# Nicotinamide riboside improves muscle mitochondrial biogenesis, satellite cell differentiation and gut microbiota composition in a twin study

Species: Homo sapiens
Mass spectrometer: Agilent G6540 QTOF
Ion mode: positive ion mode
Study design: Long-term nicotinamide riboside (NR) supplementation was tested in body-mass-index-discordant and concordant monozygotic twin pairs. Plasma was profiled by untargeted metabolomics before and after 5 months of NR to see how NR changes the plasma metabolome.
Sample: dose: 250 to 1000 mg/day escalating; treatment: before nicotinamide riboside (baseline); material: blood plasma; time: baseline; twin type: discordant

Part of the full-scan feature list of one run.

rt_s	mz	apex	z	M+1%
370	88.040	6.7e2	-	-
370	497.421	5.1e2	-	-
370	428.342	4.6e2	-	-
370	325.200	4.4e2	-	-
371	312.323	5.9e2	-	-
371	139.048	3.9e2	-	-
371	663.454	1.3e3	-	-
371	679.514	4.7e2	-	-
371	167.013	4.5e2	-	-
371	541.452	4.2e2	-	-
372	155.083	6.1e2	-	-
372	644.494	5.3e2	-	-
372	391.344	4.6e2	-	-
373	394.165	6.5e2	-	-
373	182.963	4.6e2	-	-
373	103.050	4.5e2	-	-
373	312.363	4.5e2	-	-
373	112.039	4.1e2	-	-
373	107.069	4.1e2	-	-
373	300.108	1.6e3	-	-
373	708.500	4.3e2	-	-
373	358.091	3.9e2	-	-
374	122.054	9.1e2	-	-
374	664.458	8.2e2	-	-
374	333.300	5.0e2	-	-
374	181.170	4.3e2	-	-
375	383.398	9.6e2	-	-
375	276.196	6.4e2	-	-
375	289.293	5.2e2	-	-
375	162.076	1.0e3	-	-
375	538.542	6.3e2	-	-
375	363.310	5.3e2	-	-
375	571.461	5.0e2	-	-
375	114.067	4.0e2	-	-
376	136.112	8.9e2	-	-
376	223.989	5.8e2	-	-
376	628.499	4.4e2	-	-
376	316.322	4.6e2	-	-
376	312.328	4.6e2	-	-
377	128.081	4.7e2	-	-
377	141.103	4.1e2	-	-
378	242.223	5.7e2	-	-
378	314.085	5.6e2	-	-
378	347.317	3.8e2	-	-
378	369.047	1.3e3	-	-
378	199.129	9.4e2	-	-
378	346.058	7.5e2	-	-
378	416.147	5.7e2	-	-
378	308.297	5.2e2	-	-
378	381.340	4.1e2	-	-
379	478.038	1.9e3	-	-
379	347.065	1.9e3	-	-
379	151.048	1.8e3	-	-
379	159.149	1.8e3	-	-
379	492.126	1.7e3	-	-
379	184.145	1.6e3	-	-
379	152.032	1.3e3	-	-
379	488.132	1.2e3	1	33
379	578.100	1.1e3	-	-
379	510.115	9.7e2	-	-
379	609.194	9.0e2	-	-
379	540.236	7.7e2	-	-
379	342.063	2.2e3	-	-
379	477.161	2.0e3	1	20
379	514.109	1.1e3	-	-
379	331.093	1.0e3	-	-
379	337.108	9.7e2	-	-
379	102.054	5.3e2	-	-
380	359.092	1.3e3	-	-
380	809.525	8.4e2	-	-
381	512.415	1.3e3	-	-
381	153.139	4.2e2	-	-
381	378.323	4.0e2	-	-
381	272.233	4.8e2	-	-
381	161.092	4.7e2	-	-
381	425.364	4.5e2	-	-
382	104.071	1.7e3	-	-
382	196.146	5.9e2	-	-
382	541.455	5.6e2	-	-
382	157.133	3.7e2	-	-
382	451.050	7.6e2	-	-
382	377.327	5.3e2	-	-
382	469.393	4.4e2	-	-
382	223.216	4.0e2	-	-
383	333.299	4.2e2	-	-
383	226.186	4.1e2	-	-
383	428.384	3.9e2	-	-
384	390.979	6.9e2	-	-
384	225.132	6.1e2	-	-
384	513.414	5.1e2	-	-
384	679.510	4.8e2	-	-
384	181.169	3.8e2	-	-
384	310.310	1.9e3	-	-
384	493.084	1.0e3	-	-
384	223.989	4.9e2	-	-
384	111.092	4.4e2	-	-
384	251.185	4.3e2	-	-
384	111.055	4.2e2	-	-
385	87.055	2.0e3	-	-
385	716.010	9.8e2	-	-
385	736.988	9.7e2	-	-
385	1082.999	9.5e2	-	-
385	116.034	8.4e2	-	-
385	243.207	5.6e2	-	-
385	322.283	4.9e2	-	-
385	538.538	4.9e2	-	-
385	124.039	4.6e2	-	-
385	389.972	4.5e2	-	-
386	478.064	1.9e3	-	-
386	824.074	1.7e3	-	-
386	823.068	8.6e2	-	-
386	1080.992	5.8e2	-	-
386	1459.945	4.2e2	1	97
386	382.378	1.1e3	-	-
386	395.356	7.2e2	-	-
386	1034.030	4.5e2	-	-
386	1222.014	4.1e2	-	-
387	150.076	1.2e3	-	-
387	1091.950	1.1e3	1	102
387	1382.031	1.0e3	-	-
387	308.292	6.0e2	-	-
387	1404.015	5.9e2	-	-
387	114.064	5.6e2	-	-
387	730.973	5.2e2	-	-
387	1594.486	5.0e2	-	-
387	658.515	4.8e2	-	-
387	675.669	4.7e2	-	-
387	875.514	3.8e2	-	-
387	345.022	2.2e3	-	-
387	1436.955	2.0e3	1	105
387	1383.034	1.8e3	1	128
387	1406.018	1.5e3	1	86
387	1035.027	1.2e3	-	-
387	344.015	1.1e3	-	-
387	114.055	1.0e3	-	-
387	247.093	8.4e2	-	-
387	1090.950	6.1e2	-	-
387	148.113	4.8e2	-	-
387	1233.519	4.3e2	2	78
387	1433.976	4.1e2	-	-
388	132.066	1.6e3	-	-
388	690.024	1.4e3	-	-
388	1059.007	1.3e3	-	-
388	302.020	8.5e2	-	-
388	1434.962	6.8e2	1	139
388	571.459	5.6e2	-	-
388	1381.033	5.2e2	-	-
388	180.087	5.1e2	-	-
388	337.141	4.6e2	-	-
388	286.141	4.3e2	-	-
388	1238.496	4.2e2	1	65
388	1221.518	3.9e2	-	-
388	1248.985	3.8e2	2	98
389	1036.028	1.9e3	-	-
389	786.953	7.6e2	-	-
389	712.006	6.5e2	-	-
389	1058.005	6.4e2	-	-
389	231.096	5.5e2	-	-
389	229.197	5.3e2	-	-
389	142.097	4.7e2	-	-
389	425.367	4.6e2	-	-
389	125.070	4.4e2	-	-
389	1113.932	4.3e2	-	-
389	1060.512	4.1e2	-	-
389	1405.017	1.1e3	-	-
389	139.052	5.6e2	-	-
389	146.081	5.4e2	-	-
389	232.015	5.3e2	-	-
389	876.019	5.2e2	2	101
389	331.052	5.0e2	-	-
389	1426.993	4.4e2	-	-
389	1233.017	4.1e2	-	-
389	316.318	4.1e2	-	-
389	1403.011	3.8e2	-	-
390	381.986	6.4e2	-	-
390	703.517	5.2e2	-	-
390	789.992	4.4e2	-	-
390	1420.987	3.8e2	1	103
390	487.948	1.2e3	1	38
390	787.951	7.8e2	1	44
390	109.076	7.7e2	-	-
390	364.338	6.0e2	-	-
390	303.027	5.4e2	-	-
390	1075.974	5.4e2	-	-
390	729.972	4.7e2	-	-
390	541.448	4.3e2	-	-
390	367.004	4.0e2	-	-
391	453.400	5.0e2	-	-
391	210.159	4.7e2	-	-
392	735.983	8.8e2	-	-
392	713.003	8.6e2	-	-
392	1427.999	5.4e2	1	87
392	809.930	4.5e2	-	-
392	288.155	1.1e3	-	-
392	644.491	4.1e2	-	-
393	890.101	1.4e3	1	41
393	889.095	1.3e3	-	-
393	116.071	1.2e3	-	-
393	133.097	9.8e2	-	-
393	115.087	7.7e2	-	-
393	1081.991	7.4e2	-	-
393	311.314	5.5e2	-	-
393	199.128	5.1e2	-	-
393	70.065	1.5e3	-	-
393	543.085	1.2e3	-	-
393	208.132	5.3e2	-	-
393	679.511	4.2e2	-	-
393	141.066	3.9e2	-	-
394	264.120	1.3e3	-	-
394	172.100	4.4e2	-	-
395	736.989	1.0e3	-	-
395	409.371	4.6e2	-	-
396	196.061	7.3e2	-	-
396	565.567	7.1e2	-	-
396	488.948	4.9e2	-	-
396	497.428	4.2e2	-	-
397	389.973	1.1e3	-	-
397	394.166	9.1e2	-	-
397	746.952	4.9e2	-	-
397	322.287	4.1e2	-	-
397	225.130	5.9e2	-	-
397	707.491	5.0e2	-	-
397	148.080	4.2e2	-	-
397	340.351	4.1e2	-	-
397	114.065	4.0e2	-	-
398	390.980	8.9e2	-	-
398	384.400	7.6e2	-	-
398	312.325	5.6e2	-	-
398	112.039	4.6e2	-	-
398	210.158	3.8e2	-	-
398	367.991	1.6e3	-	-
398	716.007	7.2e2	-	-
398	266.223	5.3e2	-	-
398	382.990	4.6e2	-	-
398	145.985	4.3e2	-	-
398	1069.984	4.1e2	-	-
398	513.417	3.7e2	-	-
399	600.474	7.3e2	-	-
399	363.308	5.8e2	-	-
399	1071.990	4.5e2	-	-
399	428.383	4.0e2	-	-
399	437.345	4.0e2	-	-
400	364.340	8.8e2	-	-
400	468.090	5.2e2	-	-
400	165.112	4.5e2	-	-
400	279.158	4.2e2	-	-
400	146.079	5.7e2	-	-
400	225.133	4.7e2	-	-
400	273.254	4.0e2	-	-
401	745.956	6.9e2	-	-
401	317.056	6.9e2	-	-
401	725.980	6.6e2	-	-
401	726.979	5.0e2	1	58
401	272.229	4.3e2	-	-
401	469.391	4.2e2	-	-
401	741.002	5.9e2	-	-
401	155.080	5.0e2	-	-
401	768.943	3.8e2	-	-
402	746.963	9.0e2	1	58
402	208.134	5.4e2	-	-
402	1070.989	5.2e2	-	-
402	768.936	4.4e2	-	-
403	212.145	8.6e2	-	-
403	421.002	6.5e2	-	-
403	423.999	6.1e2	-	-
403	157.061	5.4e2	-	-
403	156.114	3.8e2	-	-
403	123.055	3.7e2	-	-
403	227.172	7.5e2	-	-
403	145.075	4.6e2	-	-
403	112.039	4.4e2	-	-
403	114.055	4.3e2	-	-
404	724.980	1.2e3	-	-
404	562.085	9.9e2	-	-
404	380.336	9.3e2	-	-
404	262.140	7.1e2	-	-
404	584.064	6.0e2	-	-
404	658.510	6.0e2	-	-
404	599.049	4.9e2	-	-
404	103.050	4.7e2	-	-
404	728.989	4.5e2	-	-
404	56.049	4.1e2	-	-
404	242.221	3.8e2	-	-
404	563.089	1.7e3	1	28
404	189.087	1.6e3	-	-
404	455.139	1.3e3	-	-
404	595.047	1.1e3	-	-
404	585.073	8.6e2	-	-
404	617.026	7.7e2	-	-
404	116.071	5.6e2	-	-
404	1092.969	4.2e2	-	-
404	312.362	4.0e2	-	-
404	385.346	3.8e2	-	-
405	261.119	9.0e2	-	-
406	421.999	6.7e2	-	-
406	725.987	4.4e2	-	-
406	358.367	4.1e2	-	-
406	398.977	8.3e2	-	-
406	201.086	6.5e2	-	-
406	251.183	4.3e2	-	-
406	351.329	4.2e2	-	-
407	496.420	1.2e3	-	-
407	276.196	8.7e2	-	-
407	708.505	5.6e2	-	-
407	203.104	5.6e2	-	-
407	378.322	5.4e2	-	-
407	210.160	4.7e2	-	-
408	419.998	1.4e3	-	-
408	141.959	5.4e2	-	-
408	675.675	4.3e2	-	-
408	383.399	1.5e3	-	-
408	225.131	6.3e2	-	-
408	243.208	5.0e2	-	-
408	137.071	4.4e2	-	-
409	185.056	1.3e3	-	-
409	395.999	5.8e2	-	-
409	541.446	4.5e2	-	-
409	513.418	3.9e2	-	-
409	308.295	8.3e2	-	-
410	537.535	9.2e2	-	-
410	195.185	6.2e2	-	-
410	311.313	6.1e2	-	-
410	203.064	5.9e2	-	-
410	424.976	5.8e2	-	-
410	157.134	5.8e2	-	-
410	476.948	5.6e2	-	-
410	195.148	4.0e2	-	-
411	243.288	6.6e2	-	-
411	162.126	4.3e2	-	-
411	437.347	4.2e2	-	-
411	139.050	4.0e2	-	-
412	181.134	6.0e2	-	-
412	89.060	5.1e2	-	-
412	282.280	4.4e2	-	-
412	538.535	5.0e2	-	-
412	644.494	4.8e2	-	-
412	571.462	4.2e2	-	-
412	628.500	4.1e2	-	-
413	205.083	8.9e2	-	-
414	180.085	6.1e2	-	-
414	308.091	5.0e2	-	-
414	428.385	3.8e2	-	-
414	485.992	7.4e2	-	-
414	336.323	6.5e2	-	-
414	490.948	4.4e2	-	-
414	341.901	3.9e2	-	-
415	468.966	7.6e2	-	-
415	428.336	6.2e2	-	-
415	223.989	5.1e2	-	-
415	213.196	3.9e2	-	-
415	541.452	3.9e2	-	-
415	316.321	4.3e2	-	-
415	615.487	3.7e2	-	-
416	134.045	6.0e2	-	-
416	470.970	4.4e2	-	-
416	395.353	4.3e2	-	-
416	469.392	4.2e2	-	-
417	130.159	2.1e3	-	-
417	584.473	6.0e2	-	-
417	413.268	3.8e2	-	-
418	534.043	9.5e2	-	-
419	381.341	5.3e2	-	-
419	311.314	4.9e2	-	-
419	184.145	3.8e2	-	-
419	502.086	1.3e3	1	27
419	365.066	9.2e2	-	-
419	524.068	8.5e2	-	-
419	501.077	6.6e2	-	-
419	373.067	6.3e2	-	-
419	83.060	5.8e2	-	-
419	256.002	5.6e2	-	-
419	536.039	4.7e2	-	-
419	387.047	4.4e2	-	-
419	312.324	3.8e2	-	-
420	114.055	5.5e2	-	-
420	197.129	4.4e2	-	-
420	556.021	4.3e2	-	-
420	218.000	4.1e2	-	-
420	200.042	1.0e3	-	-
420	198.159	5.5e2	-	-
420	333.299	4.2e2	-	-
421	707.492	5.9e2	-	-
421	358.366	5.0e2	-	-
421	199.133	4.3e2	-	-
422	189.135	1.6e3	-	-
422	199.129	6.0e2	-	-
422	272.234	5.3e2	-	-
422	208.133	5.2e2	-	-
422	679.517	4.3e2	-	-
422	348.020	4.2e2	-	-
422	142.097	7.6e2	-	-
422	171.149	3.9e2	-	-
423	125.107	2.0e3	1	17
423	378.325	3.8e2	-	-
423	336.317	6.7e2	-	-
423	124.039	5.7e2	-	-
425	111.055	5.6e2	-	-
425	279.161	4.5e2	-	-
426	227.176	7.1e2	-	-
426	354.334	4.1e2	-	-
